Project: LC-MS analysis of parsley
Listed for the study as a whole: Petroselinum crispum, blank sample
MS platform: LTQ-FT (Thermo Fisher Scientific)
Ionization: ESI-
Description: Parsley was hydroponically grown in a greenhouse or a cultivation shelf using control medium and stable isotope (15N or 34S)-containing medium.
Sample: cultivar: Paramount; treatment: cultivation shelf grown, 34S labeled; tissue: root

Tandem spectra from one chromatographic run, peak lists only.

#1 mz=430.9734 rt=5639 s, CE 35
{"data": {"168.9252": 9677, "194.9024": 1257, "207.8661": 886, "208.9020": 744, "211.2157": 622, "221.1642": 745, "242.9803": 818, "268.0352": 971, "269.1334": 9999, "281.0330": 8525, "283.1085": 521, "303.1196": 2976, "309.1470": 623, "323.2144": 886, "329.2893": 546, "340.3309": 1611, "342.7842": 1337, "343.3940": 990, "370.3156": 542, "384.8876": 1504, "386.1600": 2109, "387.4523": 1706, "399.0584": 531, "400.4660": 1097, "412.4021": 7402, "413.2632": 7621, "414.2385": 524, "424.1031": 1169}}

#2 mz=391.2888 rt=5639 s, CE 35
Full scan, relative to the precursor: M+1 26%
{"data": {"309.2827": 513, "337.3540": 975, "345.2039": 9999, "355.2066": 348, "363.2566": 351, "372.8142": 1105, "375.3560": 327}}

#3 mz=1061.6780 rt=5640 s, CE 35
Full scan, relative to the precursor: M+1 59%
{"data": {"780.3878": 1505, "1000.0680": 9999, "1044.2367": 7133}}

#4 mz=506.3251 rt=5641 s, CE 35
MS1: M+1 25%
{"data": {"242.2004": 306, "281.3099": 9999, "460.4955": 383}}

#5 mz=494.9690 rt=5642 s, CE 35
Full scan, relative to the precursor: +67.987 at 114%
{"data": {"431.0941": 9999, "476.4901": 391, "477.4867": 310}}

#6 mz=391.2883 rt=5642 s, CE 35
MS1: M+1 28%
{"data": {"327.3531": 3252, "345.2106": 9999, "347.1932": 309, "355.1153": 347, "373.2907": 4775, "374.4145": 1362, "375.3350": 698}}

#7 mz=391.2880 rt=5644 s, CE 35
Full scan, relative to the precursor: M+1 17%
{"data": {"299.2678": 714, "337.1852": 1720, "345.2842": 9999, "347.0495": 745, "355.2073": 371, "373.2204": 8095}}

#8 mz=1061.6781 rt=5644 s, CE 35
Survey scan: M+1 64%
{"data": {"690.5215": 1195, "844.2137": 4438, "979.4988": 9999, "999.9558": 1378, "1017.1821": 1522, "1026.3574": 2546, "1043.9733": 998}}

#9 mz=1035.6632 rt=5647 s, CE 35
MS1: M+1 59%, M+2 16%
{"data": {"308.9383": 1560, "629.5514": 1532, "774.3172": 4416, "898.2883": 534, "955.5179": 1383, "966.2601": 9999, "980.2561": 1035, "991.7947": 1864, "993.7754": 7699, "999.5132": 1938, "1013.5085": 4077, "1016.0308": 569, "1017.7323": 6015}}

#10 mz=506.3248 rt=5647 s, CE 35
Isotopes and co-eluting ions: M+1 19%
{"data": {"281.3000": 9999}}

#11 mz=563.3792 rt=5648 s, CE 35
{"data": {"269.0519": 9999, "270.2023": 1001, "431.1930": 948, "443.3494": 799, "517.1788": 577}}

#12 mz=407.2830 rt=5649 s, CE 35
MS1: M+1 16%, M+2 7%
{"data": {"389.3658": 9999}}

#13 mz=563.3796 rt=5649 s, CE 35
{"data": {"269.1596": 9999, "270.0719": 1146, "413.5035": 349, "425.3019": 629, "431.2396": 1963, "432.3235": 335, "443.3171": 943, "517.1868": 659, "519.6210": 368, "545.4226": 660}}

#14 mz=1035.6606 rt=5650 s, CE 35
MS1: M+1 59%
{"data": {"506.3435": 4815, "703.4677": 5295, "907.6183": 7827, "944.9327": 2800, "960.9194": 5625, "988.5588": 9999, "1017.4343": 9900}}

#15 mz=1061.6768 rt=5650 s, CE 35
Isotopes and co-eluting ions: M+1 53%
{"data": {"753.7486": 6874, "768.0511": 1249, "796.5165": 973, "830.7737": 8915, "835.4446": 1050, "926.9473": 4716, "934.0385": 7524, "1016.8320": 1587, "1018.8730": 1481, "1026.9170": 6210, "1044.5571": 9999}}

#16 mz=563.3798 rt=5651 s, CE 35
{"data": {"269.0913": 9999, "270.0689": 1036, "425.4774": 467, "431.2650": 870, "443.2672": 304, "517.0287": 677, "527.3389": 342}}

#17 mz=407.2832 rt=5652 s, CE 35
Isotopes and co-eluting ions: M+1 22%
{"data": {"343.3163": 853, "389.3622": 9999}}

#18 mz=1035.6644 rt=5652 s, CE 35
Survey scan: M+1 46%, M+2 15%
{"data": {"465.3334": 6586, "571.4084": 2182, "660.5753": 4458, "704.6578": 6205, "745.3801": 3496, "930.6245": 9999, "939.3997": 6664, "991.6074": 2254, "1017.3728": 1305, "1019.0667": 4348}}

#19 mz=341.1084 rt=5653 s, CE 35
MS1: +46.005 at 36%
{"data": {"112.8995": 1283, "118.8366": 1238, "124.9850": 763, "130.9659": 656, "143.0500": 348, "148.8728": 393, "161.1741": 510, "179.0892": 9999, "184.0832": 560, "185.0101": 475, "199.0954": 834, "207.1500": 530, "207.9906": 382, "209.1023": 557, "247.2307": 339, "253.2486": 698, "256.9034": 333, "272.0971": 333, "285.1666": 1122, "297.2335": 2290, "309.1497": 398, "322.3266": 2490, "323.2733": 7904, "325.2169": 2196}}

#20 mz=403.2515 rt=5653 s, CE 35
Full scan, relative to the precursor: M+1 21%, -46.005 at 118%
{"data": {"149.1918": 604, "221.2581": 301, "225.1888": 417, "245.0080": 965, "276.1485": 325, "313.3279": 416, "323.0248": 705, "328.0696": 567, "329.1721": 742, "333.4034": 349, "339.1846": 1418, "357.1653": 1966, "359.3727": 7299, "367.1884": 390, "385.0739": 9999}}

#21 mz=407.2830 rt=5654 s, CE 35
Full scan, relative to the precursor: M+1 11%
{"data": {"343.3292": 701, "389.3396": 9999}}

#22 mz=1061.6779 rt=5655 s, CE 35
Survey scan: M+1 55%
{"data": {"646.7004": 5356, "690.5601": 5493, "730.4979": 5571, "731.4255": 3752, "744.5046": 4409, "862.2516": 2275, "917.5787": 2527, "975.3291": 9999, "1015.0400": 2961, "1016.2280": 7470, "1045.2197": 1968}}

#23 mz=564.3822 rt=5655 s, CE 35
{"data": {"166.8028": 461, "269.0296": 9999, "270.1212": 8124, "271.0407": 2334, "311.2237": 746, "335.0079": 506, "397.7793": 1006, "412.6812": 1411, "414.2620": 1237, "423.6996": 305, "430.1041": 748, "432.4741": 2223, "433.3192": 523, "440.2290": 388, "443.2800": 710, "444.1083": 965, "464.8088": 510, "468.0690": 510, "494.5197": 521, "503.9940": 6899, "517.2862": 709, "518.0013": 427, "520.4132": 1766, "521.5169": 723, "528.6078": 635, "546.2310": 3471, "546.8719": 577, "547.4976": 2191}}

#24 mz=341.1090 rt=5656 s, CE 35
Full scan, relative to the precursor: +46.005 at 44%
{"data": {"112.9887": 2396, "119.0340": 1116, "130.9498": 600, "142.9386": 1372, "161.0948": 2658, "170.8124": 388, "179.0135": 9999, "186.2377": 370, "208.1997": 496, "213.2170": 511, "235.0332": 664, "254.9490": 1388, "256.7098": 556, "273.1816": 910, "281.1019": 951, "285.1496": 1131, "295.2290": 866, "305.2729": 346, "311.2497": 525, "313.2443": 755, "322.2113": 2176, "323.3626": 8593}}

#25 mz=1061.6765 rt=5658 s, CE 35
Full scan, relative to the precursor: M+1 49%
{"data": {"681.5740": 1966, "690.6894": 1439, "729.8761": 2824, "730.7457": 1066, "756.9609": 3767, "765.1456": 1721, "799.0430": 2602, "801.0012": 3591, "921.4128": 2744, "936.3530": 3020, "948.5781": 3071, "971.4069": 813, "993.2214": 3828, "997.9276": 1394, "1004.2008": 2763, "1015.0718": 9999, "1021.1963": 1146, "1025.8672": 2103}}

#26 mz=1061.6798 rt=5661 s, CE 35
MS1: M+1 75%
{"data": {"567.4573": 698, "684.7363": 985, "730.6393": 360, "731.5613": 665, "778.4800": 794, "906.6754": 1291, "920.7606": 616, "980.5056": 653, "1015.2390": 9999, "1017.5280": 3715, "1023.6957": 2401, "1044.6016": 1511}}

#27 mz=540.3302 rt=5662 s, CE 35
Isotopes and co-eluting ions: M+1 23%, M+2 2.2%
{"data": {"480.3734": 9999}}

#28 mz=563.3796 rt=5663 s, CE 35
{"data": {"216.9970": 561, "256.2302": 465, "269.1428": 8251, "270.1435": 9999, "271.2504": 457, "293.0402": 771, "363.2982": 403, "364.3118": 1442, "406.2811": 357, "409.4149": 532, "423.0334": 1023, "426.7323": 947, "428.3128": 587, "432.3391": 2391, "435.9976": 503, "444.5249": 1166, "449.0418": 383, "462.6753": 353, "468.3708": 1188, "490.5182": 1278, "502.7137": 531, "504.3537": 3950, "513.9066": 1131, "518.0720": 4663, "519.2651": 945, "520.4329": 528, "524.1081": 1000, "546.2081": 368}}

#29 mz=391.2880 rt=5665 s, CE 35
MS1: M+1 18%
{"data": {"287.2534": 452, "327.3489": 2374, "337.1591": 1044, "345.1686": 9999, "348.2087": 330, "353.1658": 378, "355.3949": 573, "363.2805": 581, "371.9074": 670, "373.3304": 8861, "375.3928": 952, "382.7763": 306}}

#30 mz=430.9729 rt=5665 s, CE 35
{"data": {"167.1065": 981, "168.9448": 7099, "177.1897": 1398, "218.8620": 1634, "230.7716": 2986, "245.0426": 3823, "258.9026": 1774, "263.1625": 2455, "268.1568": 1446, "269.0579": 9721, "281.1722": 5673, "300.1717": 3342, "331.2709": 2428, "339.3400": 4978, "341.3238": 3906, "344.9932": 1138, "359.3143": 2990, "362.3648": 2627, "380.2542": 1618, "384.3337": 4135, "386.2984": 4643, "387.2059": 4362, "392.2903": 989, "393.2812": 1428, "403.7176": 1410, "412.3811": 9999, "413.3526": 6830, "423.0279": 3781}}

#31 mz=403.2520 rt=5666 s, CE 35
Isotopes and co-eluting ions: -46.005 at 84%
{"data": {"132.9661": 397, "135.0409": 723, "152.9514": 780, "171.2096": 759, "179.1454": 905, "205.0565": 505, "233.0553": 360, "235.0358": 1390, "247.2195": 337, "260.2053": 785, "271.3364": 567, "277.9260": 352, "303.0429": 835, "323.2625": 541, "327.2649": 428, "335.3434": 756, "339.4025": 3361, "351.1451": 605, "356.9447": 2273, "359.3047": 5839, "360.1094": 549, "367.1206": 923, "372.4179": 787, "373.1159": 482, "375.2607": 350, "383.4205": 705, "384.9214": 8315, "387.3932": 9999}}

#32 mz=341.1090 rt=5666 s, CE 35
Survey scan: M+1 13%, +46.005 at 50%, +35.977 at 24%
{"data": {"112.9798": 1771, "118.8582": 3850, "142.9904": 1609, "161.0738": 1528, "163.9549": 768, "169.1878": 303, "178.9637": 9955, "183.1668": 685, "183.9004": 506, "185.0078": 1605, "206.9727": 1606, "209.1956": 643, "211.2376": 437, "230.8834": 1173, "241.2117": 1102, "244.7202": 328, "255.1997": 470, "281.2629": 958, "285.0629": 691, "295.1284": 1805, "296.9910": 4736, "298.2715": 933, "321.3087": 470, "322.3471": 6078, "323.3586": 9999, "325.3755": 2314, "326.2913": 763}}

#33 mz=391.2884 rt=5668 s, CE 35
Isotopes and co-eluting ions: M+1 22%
{"data": {"337.3147": 915, "345.2886": 9999, "347.2798": 606, "370.8554": 490, "372.6503": 859, "373.3996": 6611, "374.3649": 473, "375.2022": 316}}

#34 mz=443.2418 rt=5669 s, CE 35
{"data": {"162.1030": 799, "228.9035": 707, "243.0690": 1754, "263.1671": 772, "269.2420": 3823, "280.1077": 552, "293.0927": 2639, "294.1386": 1016, "324.0722": 1257, "338.3192": 1252, "339.3145": 2104, "343.1080": 615, "347.3500": 1418, "353.1889": 3203, "354.9700": 1016, "361.1975": 719, "371.2469": 2807, "388.4473": 2141, "389.4047": 1341, "397.0790": 4897, "399.1372": 9999, "406.7111": 742, "407.3828": 1422, "410.3762": 538, "415.0113": 577, "424.6573": 3029, "425.4445": 3410, "427.1086": 1697}}

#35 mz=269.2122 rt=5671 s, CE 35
{"data": {"223.2182": 9999, "225.1762": 1362, "251.1745": 1139}}

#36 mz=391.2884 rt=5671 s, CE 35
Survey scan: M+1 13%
{"data": {"283.2803": 409, "327.3535": 2295, "337.1224": 1163, "345.2418": 9999, "347.2526": 328, "373.2964": 6376, "374.3897": 2320}}

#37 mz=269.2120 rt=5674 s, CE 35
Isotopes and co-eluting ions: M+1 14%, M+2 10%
{"data": {"223.2402": 9999, "225.2122": 1299, "251.2755": 637}}

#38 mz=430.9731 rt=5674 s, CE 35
{"data": {"168.9710": 2700, "206.2100": 861, "235.2714": 706, "269.2307": 4460, "281.1549": 9999, "295.1976": 908, "317.3922": 956, "322.9998": 967, "333.1660": 718, "339.2840": 2624, "340.2770": 1719, "342.4211": 1130, "350.1110": 2275, "351.2524": 1844, "359.4174": 1568, "371.3840": 1241, "373.3148": 1636, "374.3843": 873, "380.3712": 956, "384.2620": 4880, "386.1772": 1246, "387.3813": 5112, "394.3525": 1640, "397.3592": 1209, "412.6813": 5790, "413.4865": 3471, "414.7962": 786, "415.4639": 778}}

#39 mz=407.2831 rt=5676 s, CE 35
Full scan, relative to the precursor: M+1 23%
{"data": {"343.3689": 708, "389.3753": 9999}}

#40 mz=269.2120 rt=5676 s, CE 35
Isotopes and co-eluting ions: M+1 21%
{"data": {"223.2361": 9999, "225.1390": 1442, "251.1947": 1188}}

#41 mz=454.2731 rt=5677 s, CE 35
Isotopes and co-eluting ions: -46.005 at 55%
{"data": {"407.4199": 1061, "408.3883": 9999, "436.0937": 720}}

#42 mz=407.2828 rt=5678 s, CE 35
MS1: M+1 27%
{"data": {"343.4335": 753, "389.3549": 9999}}

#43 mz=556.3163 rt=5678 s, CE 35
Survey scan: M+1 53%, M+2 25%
{"data": {"271.8963": 414, "275.2446": 394, "341.0598": 352, "427.4435": 489, "438.9372": 698, "444.4136": 412, "446.4077": 450, "494.2231": 682, "506.4157": 9999, "526.1660": 406, "528.6772": 511, "538.0353": 1744, "550.3811": 320}}

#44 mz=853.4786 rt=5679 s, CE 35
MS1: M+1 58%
{"data": {"281.2034": 1924, "421.2529": 1322, "477.2379": 1766, "508.8142": 3115, "553.0978": 2925, "573.2240": 1554, "583.4125": 4606, "643.2072": 2090, "664.4986": 4926, "667.4852": 4174, "682.6586": 1626, "723.8060": 793, "748.8033": 3159, "756.7324": 1028, "766.8522": 3720, "768.8710": 2372, "769.5506": 3071, "791.6935": 1750, "794.6712": 3325, "803.5474": 6650, "807.5522": 8207, "808.7837": 3518, "809.4714": 7260, "810.4326": 5048, "816.7661": 2099, "817.6285": 1510, "829.7570": 9999, "835.5435": 2217}}

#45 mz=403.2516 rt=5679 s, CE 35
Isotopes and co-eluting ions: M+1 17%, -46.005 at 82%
{"data": {"157.1940": 669, "189.1192": 476, "197.1382": 781, "215.1878": 926, "229.1727": 761, "241.2370": 499, "287.8936": 359, "309.2754": 439, "336.1871": 303, "339.3449": 2649, "346.2686": 456, "357.1475": 401, "359.3570": 2885, "374.1924": 503, "375.2789": 354, "385.3809": 9999, "387.3979": 5659, "388.1008": 961}}

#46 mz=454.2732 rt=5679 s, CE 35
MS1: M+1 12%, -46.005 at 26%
{"data": {"408.3511": 9999, "435.8065": 643}}

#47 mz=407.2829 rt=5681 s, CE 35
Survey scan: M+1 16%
{"data": {"343.3529": 673, "389.3474": 9999}}

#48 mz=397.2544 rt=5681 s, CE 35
{"data": {"179.1119": 1069, "200.9371": 817, "225.2354": 561, "241.1870": 403, "250.9644": 418, "289.2109": 1384, "292.8368": 1402, "297.0800": 620, "301.3265": 302, "308.2274": 759, "311.3687": 659, "313.2566": 709, "317.3528": 980, "325.2937": 1110, "337.3772": 1372, "339.2686": 509, "343.3702": 7436, "353.0629": 7314, "353.7033": 1280, "354.4143": 1667, "359.2598": 3842, "361.0908": 1189, "367.3117": 793, "370.9123": 2336, "377.2125": 1112, "378.3602": 853, "379.1534": 9999, "379.8531": 2776}}

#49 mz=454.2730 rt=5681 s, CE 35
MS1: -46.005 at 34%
{"data": {"408.4358": 9999, "435.5054": 353}}

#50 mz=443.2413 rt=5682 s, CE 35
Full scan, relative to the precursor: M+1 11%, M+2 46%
{"data": {"147.1312": 675, "193.0559": 704, "201.1387": 807, "203.0657": 584, "233.1676": 729, "237.0245": 1545, "246.9793": 881, "269.1552": 1700, "293.1370": 9999, "298.3005": 2700, "313.3246": 781, "339.3458": 1993, "344.2433": 597, "353.2928": 3134, "372.9491": 1896, "381.3851": 2729, "383.4388": 853, "387.3875": 5156, "388.4447": 3762, "389.4616": 3830, "393.2757": 835, "394.3008": 846, "397.2465": 4946, "399.1682": 5009, "407.3154": 4462, "423.0808": 1356, "424.9416": 8153, "425.7001": 3527}}

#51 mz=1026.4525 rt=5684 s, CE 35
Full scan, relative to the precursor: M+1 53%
{"data": {"376.9543": 597, "506.2990": 1732, "599.4513": 2298, "653.7169": 3364, "697.3539": 9999, "722.7008": 6635, "740.3748": 5537, "766.2726": 3239, "784.4779": 3000, "792.4603": 1791, "893.3401": 1929, "923.3792": 1451, "982.4094": 2328, "990.2366": 1836, "998.4336": 785, "1007.9412": 1385, "1009.8826": 3364}}
